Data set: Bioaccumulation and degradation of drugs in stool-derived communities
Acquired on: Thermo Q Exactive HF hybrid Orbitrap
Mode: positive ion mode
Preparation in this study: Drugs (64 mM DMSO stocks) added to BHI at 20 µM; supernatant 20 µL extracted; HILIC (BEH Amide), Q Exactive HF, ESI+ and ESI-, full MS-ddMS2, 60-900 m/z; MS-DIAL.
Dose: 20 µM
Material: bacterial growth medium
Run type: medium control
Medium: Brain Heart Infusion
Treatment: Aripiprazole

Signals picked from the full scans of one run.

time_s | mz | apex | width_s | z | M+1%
73 | 61.2742 | 3.9e5 | 9 | - | -
73 | 303.1486 | 3.7e5 | 7 | - | -
73 | 692.2432 | 3.6e5 | 5 | - | -
74 | 260.1058 | 1.2e6 | 9 | - | -
74 | 376.0593 | 5.5e5 | 7 | - | -
74 | 448.3244 | 3.3e5 | 5 | - | -
74 | 139.1230 | 1.2e6 | 9 | - | -
74 | 278.1864 | 4.5e5 | 6 | - | -
74 | 328.9156 | 4.3e5 | 10 | - | -
75 | 92.0373 | 4.6e5 | 25 | - | -
75 | 111.0920 | 4.1e6 | 8 | 1 | 6
76 | 156.1132 | 8.1e5 | 10 | - | -
76 | 214.1339 | 7.7e5 | 11 | - | -
76 | 159.0765 | 3.8e5 | 12 | - | -
76 | 120.0810 | 2.7e6 | 10 | 1 | 9
76 | 211.1078 | 1.7e6 | 12 | - | -
76 | 321.1922 | 1.3e6 | 8 | - | -
76 | 259.1289 | 6.3e5 | 7 | - | -
76 | 177.1387 | 5.6e5 | 10 | - | -
76 | 273.1923 | 3.5e5 | 7 | - | -
76 | 281.1860 | 3.4e5 | 11 | - | -
77 | 231.1340 | 1.5e6 | 8 | 1 | 12
77 | 69.0328 | 4.6e5 | 7 | - | -
77 | 333.2023 | 4.3e5 | 6 | - | -
77 | 69.0340 | 3.7e5 | 7 | - | -
77 | 250.1163 | 7.6e5 | 10 | - | -
77 | 295.1112 | 5.3e5 | 7 | - | -
78 | 259.1078 | 4.7e6 | 9 | 1 | 13
78 | 301.1297 | 4.5e6 | 9 | 1 | 16
78 | 298.1163 | 3.7e6 | 11 | - | -
78 | 239.1391 | 7.6e5 | 7 | 1 | 18
78 | 314.0902 | 7.6e5 | 11 | - | -
78 | 311.0737 | 7.4e5 | 6 | - | -
78 | 231.0799 | 4.6e5 | 9 | - | -
78 | 242.0222 | 4.4e5 | 4 | - | -
78 | 146.0812 | 4.1e5 | 14 | - | -
78 | 573.2433 | 3.6e5 | 6 | - | -
78 | 160.0969 | 3.5e5 | 5 | - | -
78 | 169.0584 | 1.8e6 | 5 | - | -
78 | 127.0391 | 1.4e6 | 8 | - | -
